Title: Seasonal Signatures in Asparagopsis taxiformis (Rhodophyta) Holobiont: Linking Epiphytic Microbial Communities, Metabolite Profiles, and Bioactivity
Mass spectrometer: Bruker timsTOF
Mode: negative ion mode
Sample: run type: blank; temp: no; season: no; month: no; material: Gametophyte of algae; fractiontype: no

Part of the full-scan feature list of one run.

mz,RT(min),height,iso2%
367.8831,14.08,7.3e3,-
556.8035,14.08,2.1e3,-
640.7812,14.08,1.8e3,-
434.8493,14.10,3.3e3,-
356.8867,14.10,1.6e3,-
609.7896,14.10,1.6e3,-
408.8560,14.11,3.7e3,-
450.8411,14.11,2.9e3,-
373.8849,14.13,1.8e3,-
364.8752,14.15,3.8e3,-
160.9497,14.15,2.4e3,-
629.7865,14.15,1.6e3,-
456.8351,14.16,4.5e3,-
397.8604,14.16,3.0e3,-
665.7800,14.16,1.6e3,-
584.7912,14.18,1.6e3,-
417.8584,14.20,4.2e3,-
291.8963,14.20,2.9e3,-
523.8211,14.20,2.3e3,-
670.7580,14.20,1.9e3,-
381.8708,14.20,1.8e3,-
372.8635,14.20,1.6e3,-
662.7696,14.22,1.5e3,-
344.8782,14.23,3.3e3,-
564.7928,14.25,2.4e3,-
576.8039,14.27,2.1e3,-
606.7804,14.27,1.6e3,-
470.8388,14.29,2.3e3,-
476.8375,14.35,1.9e3,-
503.8241,14.35,1.7e3,-
134.9733,14.39,1.7e3,-
426.8418,14.46,1.8e3,-
402.8671,14.46,1.5e3,-
396.8621,14.47,1.7e3,-
304.9015,14.54,1.7e3,-
472.8136,14.59,1.5e3,-
393.8567,14.61,1.7e3,-
320.8760,14.66,1.8e3,-
446.8383,14.66,1.8e3,-
